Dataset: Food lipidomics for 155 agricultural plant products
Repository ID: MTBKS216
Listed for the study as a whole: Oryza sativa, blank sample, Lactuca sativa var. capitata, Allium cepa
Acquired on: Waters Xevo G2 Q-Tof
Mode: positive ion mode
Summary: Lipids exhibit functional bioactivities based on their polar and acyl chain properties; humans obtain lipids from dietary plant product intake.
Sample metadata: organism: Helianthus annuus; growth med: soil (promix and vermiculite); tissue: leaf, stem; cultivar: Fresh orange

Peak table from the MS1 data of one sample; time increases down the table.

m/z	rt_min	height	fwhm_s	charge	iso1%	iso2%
697.446	10.79	3.1e2	2	-	-	-
872.636	10.79	3.7e2	2	-	-	-
714.478	10.79	5.1e2	3	-	-	-
782.571	10.79	4.3e2	2	-	-	-
688.488	10.79	4.2e2	3	-	-	-
716.524	10.80	5.4e2	3	-	-	-
111.093	10.80	5.1e2	2	-	-	-
338.344	10.80	3.9e2	6	-	-	-
871.582	10.81	7.7e2	2	-	-	-
691.498	10.81	4.5e2	4	-	-	-
717.449	10.82	3.3e2	5	-	-	-
714.503	10.82	1.4e3	5	-	-	-
1363.304	10.82	6.2e2	1	1	20	-
391.275	10.83	1.3e3	2	-	-	-
167.034	10.83	4.0e2	2	-	-	-
129.099	10.83	3.6e2	4	-	-	-
147.923	10.84	9.6e2	3	-	-	-
690.518	10.84	8.7e2	2	-	-	-
536.431	10.84	5.2e2	2	-	-	-
713.478	10.84	3.7e2	3	-	-	-
893.549	10.84	4.4e2	1	-	-	-
716.513	10.85	5.2e2	2	-	-	-
713.500	10.85	4.2e2	1	-	-	-
171.149	10.85	4.2e2	2	-	-	-
696.431	10.85	4.2e2	1	-	-	-
338.330	10.85	3.3e2	3	-	-	-
695.464	10.85	5.0e2	3	-	-	-
125.106	10.85	3.8e2	2	-	-	-
149.928	10.87	5.9e2	3	-	-	-
169.130	10.87	4.8e2	2	-	-	-
1363.263	10.87	3.5e2	3	-	-	-
575.496	10.87	3.4e2	2	-	-	-
688.485	10.87	9.1e2	1	-	-	-
149.019	10.87	7.4e2	2	-	-	-
392.287	10.87	4.4e2	3	-	-	-
128.106	10.87	4.1e2	3	-	-	-
391.277	10.88	1.0e3	2	-	-	-
871.568	10.88	6.2e2	4	-	-	-
241.199	10.88	4.5e2	2	-	-	-
118.087	10.88	3.5e2	5	-	-	-
716.528	10.88	5.6e2	2	-	-	-
129.100	10.88	4.6e2	3	-	-	-
170.128	10.89	9.1e2	10	-	-	-
893.535	10.90	4.0e2	2	-	-	-
155.118	10.90	3.5e2	2	-	-	-
171.147	10.90	4.1e2	1	-	-	-
694.744	10.91	1.2e3	3	-	-	-
170.129	10.91	7.1e2	2	-	-	-
712.485	10.91	6.6e2	3	-	-	-
575.508	10.91	4.2e2	3	-	-	-
714.513	10.91	8.0e2	3	-	-	-
697.476	10.91	3.6e2	2	-	-	-
926.894	10.91	4.3e2	4	-	-	-
392.291	10.91	3.6e2	2	-	-	-
688.498	10.92	5.4e2	2	-	-	-
926.912	10.92	3.1e2	2	1	62	-
914.877	10.92	8.3e2	2	-	-	-
338.337	10.92	3.5e2	2	-	-	-
695.454	10.93	5.6e2	4	-	-	-
147.930	10.93	8.9e2	9	-	-	-
695.753	10.93	5.6e2	3	-	-	-
758.573	10.93	3.4e2	2	-	-	-
715.507	10.94	4.3e2	12	-	-	-
155.115	10.94	3.1e2	2	-	-	-
894.545	10.94	5.9e2	7	1	37	-
392.298	10.94	3.1e2	2	-	-	-
391.282	10.94	1.4e3	25	1	37	-
714.531	10.94	6.4e2	2	-	-	-
955.887	10.94	3.9e2	1	-	-	-
188.957	10.95	9.6e2	8	-	-	-
871.581	10.95	8.1e2	9	1	44	-
190.956	10.95	7.9e2	14	-	-	-
536.437	10.95	3.4e2	3	-	-	-
207.161	10.95	3.2e2	2	-	-	-
279.158	10.95	4.3e2	4	-	-	-
690.510	10.96	1.4e3	12	-	-	-
914.873	10.96	1.4e3	2	-	-	-
575.497	10.96	3.8e2	2	-	-	-
183.143	10.96	3.4e2	2	-	-	-
241.198	10.96	4.0e2	3	-	-	-
118.084	10.96	3.2e2	4	-	-	-
338.341	10.97	3.6e2	5	-	-	-
915.876	10.97	7.8e2	4	-	-	-
694.745	10.97	6.8e2	3	-	-	-
171.144	10.97	3.9e2	3	-	-	-
893.568	10.97	3.7e2	3	-	-	-
125.105	10.98	4.1e2	2	-	-	-
697.481	10.98	3.8e2	4	-	-	-
170.125	10.98	9.7e2	3	-	-	-
279.155	10.98	3.7e2	2	-	-	-
1247.077	10.98	3.1e2	5	-	-	-
691.505	10.99	4.8e2	2	-	-	-
716.509	10.99	4.6e2	2	-	-	-
1248.082	10.99	4.5e2	2	-	-	-
914.898	11.00	5.8e2	3	-	-	-
715.502	11.00	4.5e2	2	-	-	-
714.510	11.00	1.1e3	3	-	-	-
151.120	11.00	3.5e2	2	-	-	-
139.120	11.01	3.1e2	2	-	-	-
688.487	11.01	6.6e2	2	-	-	-
695.468	11.01	4.6e2	7	-	-	-
758.566	11.01	4.5e2	2	-	-	-
111.087	11.01	3.5e2	3	-	-	-
712.476	11.02	8.8e2	2	-	-	-
155.115	11.02	4.8e2	1	-	-	-
188.956	11.02	1.0e3	1	-	-	-
712.498	11.02	8.7e2	3	-	-	-
190.953	11.02	6.8e2	2	-	-	-
689.496	11.03	4.2e2	3	-	-	-
673.488	11.04	3.6e2	3	-	-	-
391.287	11.04	1.2e3	3	-	-	-
129.103	11.04	3.9e2	2	-	-	-
537.453	11.04	3.1e2	4	-	-	-
713.487	11.05	3.9e2	4	-	-	-
149.931	11.06	9.5e2	13	-	-	-
170.126	11.06	1.2e3	4	-	-	-
118.084	11.07	3.6e2	2	-	-	-
714.507	11.08	7.7e2	3	-	-	-
697.466	11.08	4.0e2	1	-	-	-
871.591	11.08	6.7e2	2	-	-	-
715.521	11.08	4.5e2	5	-	-	-
691.511	11.08	3.9e2	5	-	-	-
149.929	11.10	9.1e2	2	-	-	-
111.090	11.10	4.6e2	3	-	-	-
129.100	11.10	4.2e2	3	-	-	-
536.440	11.10	3.5e2	3	-	-	-
207.157	11.11	4.2e2	5	-	-	-
894.531	11.11	3.3e2	3	-	-	-
690.496	11.11	1.1e3	3	-	-	-
183.143	11.11	4.5e2	2	-	-	-
139.118	11.11	3.5e2	4	-	-	-
714.508	11.12	7.4e2	2	-	-	-
758.560	11.12	3.3e2	1	-	-	-
190.957	11.13	7.1e2	9	-	-	-
575.510	11.13	4.8e2	2	-	-	-
715.506	11.13	3.8e2	7	-	-	-
413.269	11.13	3.5e2	2	-	-	-
741.438	11.14	3.2e2	2	-	-	-
716.531	11.14	5.6e2	2	-	-	-
392.275	11.14	4.7e2	2	-	-	-
719.454	11.14	3.9e2	3	-	-	-
695.473	11.14	6.1e2	2	1	33	-
128.109	11.14	3.3e2	2	-	-	-
692.529	11.15	3.1e2	2	-	-	-
169.133	11.16	7.5e2	3	-	-	-
188.956	11.17	7.8e2	6	-	-	-
149.929	11.17	6.7e2	3	-	-	-
758.568	11.18	3.8e2	1	-	-	-
691.501	11.19	3.5e2	3	-	-	-
695.461	11.19	5.1e2	2	-	-	-
894.544	11.19	3.3e2	4	-	-	-
114.090	11.19	3.3e2	7	-	-	-
171.146	11.20	6.2e2	3	-	-	-
139.122	11.20	4.0e2	5	-	-	-
713.495	11.20	4.6e2	2	-	-	-
125.107	11.21	4.7e2	2	-	-	-
691.504	11.21	4.4e2	3	-	-	-
429.368	11.21	3.4e2	2	-	-	-
167.036	11.21	3.1e2	6	-	-	-
575.506	11.22	3.9e2	3	-	-	-
427.376	11.22	3.4e2	2	-	-	-
169.132	11.22	7.5e2	3	-	-	-
392.290	11.22	6.5e2	4	-	-	-
207.159	11.22	3.3e2	5	-	-	-
690.511	11.22	1.2e3	4	-	-	-
688.497	11.22	4.5e2	5	-	-	-
940.900	11.22	4.4e2	6	1	84	-
118.084	11.22	3.8e2	4	-	-	-
710.482	11.22	3.7e2	2	-	-	-
279.161	11.22	3.5e2	1	-	-	-
871.563	11.23	6.2e2	2	-	-	-
872.578	11.23	4.1e2	2	-	-	-
536.443	11.23	3.5e2	2	-	-	-
111.089	11.24	4.0e2	3	-	-	-
893.532	11.25	5.6e2	7	-	-	-
872.590	11.26	3.7e2	2	-	-	-
338.337	11.26	3.5e2	4	-	-	-
690.503	11.28	1.1e3	2	-	-	-
147.928	11.28	5.9e2	2	-	-	-
714.496	11.28	7.6e2	1	-	-	-
188.957	11.28	6.2e2	2	-	-	-
688.477	11.28	3.4e2	1	-	-	-
695.457	11.28	5.5e2	4	-	-	-
118.086	11.28	4.8e2	1	-	-	-
171.149	11.28	3.5e2	2	-	-	-
129.099	11.29	7.1e2	2	-	-	-
894.548	11.29	4.4e2	4	-	-	-
139.125	11.29	3.9e2	3	-	-	-
758.579	11.29	3.6e2	1	-	-	-
692.502	11.29	3.3e2	4	-	-	-
690.511	11.30	1.1e3	2	-	-	-
713.499	11.30	6.3e2	2	-	-	-
111.093	11.31	5.2e2	4	-	-	-
688.496	11.31	4.3e2	4	-	-	-
167.035	11.31	3.5e2	9	-	-	-
697.484	11.31	3.3e2	3	-	-	-
169.131	11.32	4.3e2	2	-	-	-
149.932	11.32	9.6e2	15	-	-	-
691.498	11.32	4.8e2	4	-	-	-
147.932	11.32	9.9e2	9	-	-	-
241.202	11.32	4.6e2	3	-	-	-
170.125	11.33	1.1e3	2	-	-	-
713.478	11.33	3.2e2	3	-	-	-
715.509	11.33	6.9e2	2	-	-	-
279.158	11.33	3.5e2	1	-	-	-
149.025	11.34	8.1e2	3	-	-	-
129.102	11.34	4.4e2	4	-	-	-
536.438	11.34	4.4e2	4	-	-	-
575.504	11.35	3.1e2	3	-	-	-
691.524	11.35	5.9e2	1	1	41	-
151.120	11.36	3.3e2	3	-	-	-
1197.131	11.36	3.2e2	2	-	-	-
207.157	11.36	3.3e2	3	-	-	-
1283.984	11.37	5.2e2	1	-	-	-
766.737	11.37	3.4e2	3	-	-	-
697.493	11.37	3.1e2	4	-	-	-
690.503	11.37	1.0e3	6	-	-	-
712.495	11.37	9.7e2	5	-	-	-
409.388	11.37	5.6e2	2	-	-	-
190.959	11.38	7.5e2	3	-	-	-
688.470	11.38	3.4e2	3	-	-	-
716.523	11.38	4.2e2	5	-	-	-
894.537	11.38	3.8e2	2	-	-	-
1286.014	11.39	3.7e2	1	-	-	-
188.958	11.39	7.2e2	11	-	-	-
1196.094	11.39	5.2e2	4	-	-	-
338.339	11.39	4.2e2	2	-	-	-
717.432	11.39	3.8e2	1	-	-	-
169.133	11.40	6.9e2	7	-	-	-
688.490	11.40	5.3e2	2	-	-	-
1286.038	11.40	8.4e2	2	-	-	-
691.511	11.40	4.9e2	3	-	-	-
409.372	11.40	4.3e2	2	-	-	-
1285.997	11.41	5.5e2	3	1	66	-
713.487	11.41	4.3e2	3	-	-	-
714.505	11.42	1.2e3	8	1	42	46
129.098	11.42	3.7e2	2	-	-	-
894.563	11.42	4.2e2	2	-	-	-
1456.342	11.42	4.2e2	3	-	-	-
893.552	11.42	4.1e2	2	-	-	-
183.148	11.42	3.7e2	5	-	-	-
125.110	11.43	4.4e2	1	-	-	-
392.284	11.43	5.0e2	5	-	-	-
1284.010	11.44	6.1e2	2	1	55	-
691.517	11.44	5.4e2	3	-	-	-
427.383	11.44	4.3e2	2	-	-	-
241.202	11.44	4.0e2	4	-	-	-
111.089	11.44	3.4e2	1	-	-	-
1196.158	11.45	9.4e2	2	-	-	-
688.484	11.45	6.1e2	5	-	-	-
142.124	11.45	3.4e2	1	-	-	-
427.374	11.45	3.2e2	2	-	-	-
125.105	11.45	3.5e2	1	-	-	-
190.960	11.45	4.9e2	3	-	-	-
279.164	11.46	3.3e2	4	-	-	-
111.094	11.46	3.2e2	3	-	-	-
169.131	11.46	6.1e2	5	-	-	-
139.123	11.47	4.4e2	5	-	-	-
695.484	11.47	4.2e2	2	-	-	-
893.544	11.47	4.1e2	2	1	66	-
575.507	11.47	3.4e2	3	-	-	-
710.443	11.47	3.2e2	2	-	-	-
338.342	11.48	4.9e2	6	-	-	-
942.903	11.48	6.2e2	1	-	-	-
691.497	11.48	4.5e2	2	-	-	-
871.575	11.48	6.3e2	3	-	-	-
872.579	11.48	6.0e2	4	-	-	-
171.148	11.48	4.1e2	7	-	-	-
199.172	11.48	3.4e2	3	-	-	-
1195.146	11.48	3.2e2	3	-	-	-
894.555	11.49	5.0e2	1	-	-	-
722.783	11.49	4.1e2	1	-	-	-
1196.074	11.49	3.6e2	2	-	-	-
712.492	11.50	6.3e2	5	-	-	-
129.094	11.50	3.4e2	2	-	-	-
167.033	11.51	5.8e2	1	-	-	-
129.102	11.51	5.4e2	4	-	-	-
716.523	11.51	4.2e2	3	-	-	-
149.024	11.51	1.1e3	12	-	-	-
118.086	11.51	5.2e2	2	-	-	-
169.135	11.51	6.7e2	3	-	-	-
715.516	11.52	5.9e2	4	-	-	-
892.550	11.52	5.1e2	2	-	-	-
125.106	11.52	4.0e2	2	-	-	-
338.334	11.53	3.6e2	3	-	-	-
1275.092	11.53	3.3e2	2	-	-	-
984.960	11.53	3.2e2	3	-	-	-
942.897	11.53	1.3e3	4	1	81	-
183.150	11.53	4.3e2	2	-	-	-
1388.281	11.53	4.0e2	2	-	-	-
717.447	11.54	5.4e2	2	-	-	-
128.107	11.54	4.4e2	2	-	-	-
893.536	11.55	5.4e2	8	-	-	-
695.463	11.55	4.5e2	4	-	-	-
151.123	11.55	4.0e2	3	-	-	-
1031.786	11.55	3.4e2	5	-	-	-
392.290	11.56	5.6e2	3	-	-	-
692.520	11.56	4.3e2	2	-	-	-
710.497	11.56	5.6e2	2	-	-	-
942.909	11.57	7.5e2	2	-	-	-
689.486	11.57	3.2e2	3	-	-	-
715.498	11.57	3.3e2	2	-	-	-
691.506	11.58	4.5e2	1	-	-	-
690.487	11.58	5.6e2	2	-	-	-
872.585	11.58	4.3e2	2	1	38	-
183.145	11.58	3.6e2	2	-	-	-
695.451	11.58	3.2e2	1	-	-	-
1387.283	11.59	4.0e2	3	-	-	-
241.207	11.59	3.5e2	2	-	-	-
391.271	11.59	8.8e2	3	-	-	-
125.107	11.59	5.5e2	2	-	-	-
147.931	11.60	1.1e3	18	-	-	-
692.510	11.60	3.2e2	2	-	-	-
188.956	11.60	7.5e2	4	-	-	-
1387.276	11.60	4.3e2	2	-	-	-
111.095	11.61	4.4e2	2	-	-	-
129.103	11.62	7.8e2	3	-	-	-
691.499	11.62	3.7e2	3	-	-	-
942.923	11.62	3.3e2	3	1	83	-
1388.264	11.62	4.1e2	4	-	-	-
392.280	11.62	4.0e2	2	-	-	-
241.204	11.62	3.4e2	2	-	-	-
716.515	11.63	5.1e2	4	-	-	-
711.489	11.63	4.6e2	2	-	-	-
712.522	11.63	3.2e2	2	-	-	-
190.957	11.63	6.1e2	2	-	-	-
688.484	11.63	6.0e2	4	1	46	-
167.038	11.64	4.4e2	1	-	-	-
893.550	11.64	5.1e2	2	-	-	-
894.541	11.65	4.4e2	4	-	-	-
695.452	11.65	4.2e2	3	-	-	-
392.288	11.65	4.5e2	3	-	-	-
198.159	11.65	4.2e2	2	-	-	-
872.582	11.65	4.0e2	4	-	-	-
1366.310	11.65	3.7e2	1	-	-	-
114.089	11.66	5.7e2	1	-	-	-
1456.337	11.66	5.4e2	3	-	-	-
872.566	11.66	6.7e2	2	-	-	-
169.131	11.66	4.8e2	3	-	-	-
169.135	11.66	9.5e2	5	-	-	-
111.092	11.66	6.7e2	3	-	-	-
1455.335	11.66	3.4e2	2	-	-	-
690.510	11.67	1.1e3	9	-	-	-
692.512	11.67	3.9e2	2	-	-	-
893.516	11.67	3.6e2	2	-	-	-
536.436	11.68	3.8e2	5	-	-	-
183.149	11.68	3.5e2	1	-	-	-
149.932	11.68	8.8e2	4	-	-	-
880.857	11.69	4.0e2	1	-	-	-
125.106	11.69	3.7e2	2	-	-	-
279.154	11.69	3.4e2	3	-	-	-
713.498	11.69	7.7e2	2	-	-	-
392.295	11.69	4.4e2	2	-	-	-
758.562	11.69	5.3e2	1	-	-	-
1387.297	11.69	4.5e2	3	-	-	-
695.470	11.69	4.5e2	7	-	-	-
1366.301	11.69	4.4e2	2	1	42	23
1389.282	11.69	3.6e2	1	-	-	-
151.121	11.70	4.0e2	2	-	-	-
188.959	11.70	7.6e2	7	-	-	-
688.492	11.71	5.5e2	5	-	-	-
171.145	11.71	3.9e2	2	-	-	-
892.510	11.71	3.2e2	3	-	-	-
696.453	11.71	6.1e2	2	-	-	-
691.519	11.72	4.0e2	3	-	-	-
139.120	11.72	3.2e2	2	-	-	-
893.538	11.72	4.8e2	3	-	-	-
872.567	11.72	4.1e2	3	-	-	-
782.565	11.73	3.9e2	2	-	-	-
241.203	11.73	5.1e2	6	-	-	-
695.460	11.73	4.2e2	2	-	-	-
880.861	11.73	4.2e2	3	-	-	-
207.167	11.73	3.3e2	2	-	-	-
717.440	11.74	3.4e2	2	-	-	-
149.932	11.75	8.4e2	5	-	-	-
450.346	11.75	3.8e2	3	-	-	-
696.445	11.75	3.2e2	2	-	-	-
673.455	11.75	3.3e2	2	-	-	-
714.508	11.76	9.6e2	16	-	-	-
169.135	11.76	4.9e2	1	-	-	-
871.589	11.76	3.9e2	2	-	-	-
1455.332	11.76	3.3e2	2	-	-	-
575.491	11.76	6.6e2	2	-	-	-
691.515	11.76	6.5e2	3	-	-	-
894.523	11.76	4.5e2	3	-	-	-
1388.314	11.76	3.3e2	2	1	54	-
338.339	11.76	3.7e2	1	-	-	-
155.113	11.76	3.2e2	1	-	-	-
169.131	11.77	6.3e2	3	-	-	-
183.148	11.77	6.8e2	1	-	-	-
894.533	11.78	4.9e2	2	-	-	-
872.594	11.78	4.8e2	2	-	-	-
125.107	11.78	4.1e2	2	-	-	-
892.545	11.78	3.1e2	1	-	-	-
715.511	11.79	7.2e2	1	-	-	-
188.958	11.79	7.1e2	8	-	-	-
118.085	11.79	4.2e2	3	-	-	-
151.123	11.79	3.4e2	3	-	-	-
1365.300	11.79	3.4e2	4	-	-	-
170.129	11.79	1.0e3	16	-	-	-
